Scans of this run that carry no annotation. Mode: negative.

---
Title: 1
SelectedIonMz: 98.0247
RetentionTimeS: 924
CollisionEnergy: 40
x: [57.4456, 73.2294, 74.8724, 98.0247]
intensity: [15, 15, 13, 100]

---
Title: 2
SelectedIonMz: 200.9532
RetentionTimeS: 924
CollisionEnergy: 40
x: [78.9590, 129.9941, 130.9252, 156.9461, 179.9563, 182.9432, 200.9532]
intensity: [15, 4, 4, 95, 4, 7, 100]

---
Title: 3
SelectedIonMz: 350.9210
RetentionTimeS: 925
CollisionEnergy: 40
x: [78.9589, 156.9461, 174.9567]
intensity: [21, 80, 100]

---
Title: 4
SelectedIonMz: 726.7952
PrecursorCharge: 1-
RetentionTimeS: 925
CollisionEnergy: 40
x: [78.9589, 156.9462, 276.8899, 278.8679, 338.8582, 356.8577, 374.8687, 550.8320]
intensity: [5, 9, 9, 14, 11, 42, 100, 20]

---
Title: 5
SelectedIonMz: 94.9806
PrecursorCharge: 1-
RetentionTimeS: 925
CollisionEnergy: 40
x: [56.3762, 68.2421, 73.5728, 74.8889, 77.9696, 78.9592, 92.6988]
intensity: [5, 5, 5, 5, 100, 6, 5]

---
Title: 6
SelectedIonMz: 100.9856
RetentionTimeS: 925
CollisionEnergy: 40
x: [73.0294]
intensity: [100]

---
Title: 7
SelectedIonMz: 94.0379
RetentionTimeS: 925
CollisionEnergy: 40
x: [66.0347, 76.9700, 94.0379]
intensity: [4, 11, 100]

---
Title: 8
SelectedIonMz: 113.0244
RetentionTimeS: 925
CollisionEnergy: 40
x: [68.9958, 69.6397, 99.9844]
intensity: [100, 33, 40]

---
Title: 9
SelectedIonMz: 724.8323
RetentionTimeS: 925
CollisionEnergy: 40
x: [78.9589, 82.0266, 156.9460, 174.9570, 258.8824, 336.8698, 354.8794, 372.8929, 498.9183, 548.8549, 597.8243]
intensity: [14, 9, 76, 100, 12, 45, 26, 91, 10, 15, 11]

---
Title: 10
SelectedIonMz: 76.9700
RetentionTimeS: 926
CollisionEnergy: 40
x: [55.9961, 59.9670, 59.9852, 66.1458, 71.3154, 76.9700]
intensity: [1, 2, 3, 1, 1, 100]

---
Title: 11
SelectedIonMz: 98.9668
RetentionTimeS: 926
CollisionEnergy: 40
x: [54.9878, 61.8506, 72.1624, 96.2518]
intensity: [84, 100, 83, 88]

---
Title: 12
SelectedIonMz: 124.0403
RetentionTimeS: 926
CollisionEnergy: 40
x: [60.5704, 60.9294, 61.0726, 63.7064, 78.7816, 124.0403]
intensity: [43, 41, 41, 38, 39, 100]

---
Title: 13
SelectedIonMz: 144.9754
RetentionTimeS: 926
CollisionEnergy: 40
x: [50.2441, 66.5678, 74.2590, 74.6943, 81.1585, 82.7015, 98.4063, 142.0600]
intensity: [100, 97, 81, 98, 87, 85, 91, 86]

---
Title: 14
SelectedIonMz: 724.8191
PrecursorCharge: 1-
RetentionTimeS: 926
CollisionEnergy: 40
x: [68.9708, 78.9594, 156.9461, 174.9568, 336.8696, 350.9218, 354.8817, 372.8932, 407.8869, 510.0965, 548.8490]
intensity: [9, 14, 54, 95, 34, 12, 23, 100, 9, 9, 9]

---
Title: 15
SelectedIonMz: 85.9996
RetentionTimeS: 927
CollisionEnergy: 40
x: [85.9996]
intensity: [100]

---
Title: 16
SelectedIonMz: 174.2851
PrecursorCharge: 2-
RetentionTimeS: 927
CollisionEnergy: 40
x: [78.9590, 156.9460]
intensity: [30, 100]

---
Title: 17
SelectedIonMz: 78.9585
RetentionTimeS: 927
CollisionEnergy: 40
x: [78.9190, 78.9590]
intensity: [1, 100]

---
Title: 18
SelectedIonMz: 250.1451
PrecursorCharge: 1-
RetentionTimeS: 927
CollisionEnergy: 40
x: [78.9591, 178.0507, 214.9274, 216.8510, 217.8495, 217.9901, 229.9042, 231.8746, 232.8732, 238.8884, 250.1452]
intensity: [30, 9, 4, 16, 6, 4, 5, 30, 9, 3, 100]

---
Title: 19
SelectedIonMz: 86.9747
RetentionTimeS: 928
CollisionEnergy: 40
x: [78.9590]
intensity: [100]

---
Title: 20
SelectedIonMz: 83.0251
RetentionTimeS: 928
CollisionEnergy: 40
x: [61.1289, 66.2942]
intensity: [100, 94]

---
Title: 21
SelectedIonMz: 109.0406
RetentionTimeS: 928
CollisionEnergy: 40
x: [74.4100, 90.9238, 101.8885]
intensity: [73, 100, 83]

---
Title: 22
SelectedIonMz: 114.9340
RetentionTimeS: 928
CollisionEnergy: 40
x: [71.0503, 97.9313, 114.9340]
intensity: [4, 30, 100]

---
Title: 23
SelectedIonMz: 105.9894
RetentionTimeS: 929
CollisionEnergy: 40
x: [52.3733, 59.9963, 68.7491, 72.0722, 78.9591, 83.6102, 94.6218]
intensity: [12, 100, 14, 11, 26, 12, 13]

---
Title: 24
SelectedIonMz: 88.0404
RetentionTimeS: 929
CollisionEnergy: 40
x: [53.3869, 69.7835, 78.9590, 80.9633, 83.1693, 88.0404]
intensity: [43, 46, 80, 100, 46, 67]

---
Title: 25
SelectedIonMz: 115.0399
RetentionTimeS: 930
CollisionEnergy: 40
x: [66.6540, 67.4967, 97.9313, 107.7087]
intensity: [12, 10, 100, 12]

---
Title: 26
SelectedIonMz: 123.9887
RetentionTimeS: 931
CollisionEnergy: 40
x: [56.5001, 57.4503, 57.6514, 63.2234, 77.3107, 78.5197, 78.9588, 85.7342, 88.5922]
intensity: [41, 44, 55, 43, 41, 51, 100, 45, 48]

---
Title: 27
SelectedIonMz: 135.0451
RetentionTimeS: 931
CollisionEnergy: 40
x: [90.9330, 122.0373, 135.0456]
intensity: [51, 49, 100]

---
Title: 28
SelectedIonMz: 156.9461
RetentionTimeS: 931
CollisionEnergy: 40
x: [78.9591, 156.9462]
intensity: [100, 86]

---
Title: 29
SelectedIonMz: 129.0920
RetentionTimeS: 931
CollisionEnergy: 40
x: [52.4189, 54.3479, 56.3405, 129.0918]
intensity: [30, 30, 26, 100]

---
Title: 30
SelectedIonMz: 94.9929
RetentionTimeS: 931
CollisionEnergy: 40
x: [76.9700, 78.9590, 94.9920]
intensity: [100, 14, 8]

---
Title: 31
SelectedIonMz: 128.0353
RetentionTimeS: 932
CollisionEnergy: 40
x: [57.8465, 128.0361]
intensity: [54, 100]

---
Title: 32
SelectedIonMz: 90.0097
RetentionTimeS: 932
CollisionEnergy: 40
x: [66.8089, 67.6069, 85.2008, 90.0097]
intensity: [4, 4, 5, 100]

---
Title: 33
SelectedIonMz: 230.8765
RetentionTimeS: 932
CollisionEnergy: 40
x: [78.9590, 137.1002, 212.9042, 215.8524, 227.7830, 230.8773]
intensity: [100, 5, 22, 25, 5, 38]

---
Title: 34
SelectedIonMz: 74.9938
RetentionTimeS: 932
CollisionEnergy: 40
x: [59.9671, 62.0597, 66.0277, 73.0296, 74.9901, 74.9944]
intensity: [45, 5, 5, 4, 24, 100]

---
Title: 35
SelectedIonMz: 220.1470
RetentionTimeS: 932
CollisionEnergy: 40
x: [148.0529, 154.1874, 205.1235, 220.1478]
intensity: [10, 1, 30, 100]

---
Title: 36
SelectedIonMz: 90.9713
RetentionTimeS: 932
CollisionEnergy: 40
x: [59.9671, 74.9908]
intensity: [8, 100]

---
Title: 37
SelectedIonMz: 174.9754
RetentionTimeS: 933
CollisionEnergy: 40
x: [78.9590, 156.9461]
intensity: [43, 100]

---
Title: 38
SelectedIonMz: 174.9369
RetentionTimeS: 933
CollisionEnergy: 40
x: [78.9590, 156.9462]
intensity: [43, 100]

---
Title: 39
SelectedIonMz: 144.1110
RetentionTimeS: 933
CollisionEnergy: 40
x: [82.0401, 99.9259, 109.0752, 137.9027]
intensity: [71, 100, 88, 73]

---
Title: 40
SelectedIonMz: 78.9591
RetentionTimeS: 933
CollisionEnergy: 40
x: [78.9189, 78.9591]
intensity: [1, 100]

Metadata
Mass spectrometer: Thermo Q Exactive HF-X Orbitrap
Method: negative ion data-dependent MS/MS
Run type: pooled QC
Run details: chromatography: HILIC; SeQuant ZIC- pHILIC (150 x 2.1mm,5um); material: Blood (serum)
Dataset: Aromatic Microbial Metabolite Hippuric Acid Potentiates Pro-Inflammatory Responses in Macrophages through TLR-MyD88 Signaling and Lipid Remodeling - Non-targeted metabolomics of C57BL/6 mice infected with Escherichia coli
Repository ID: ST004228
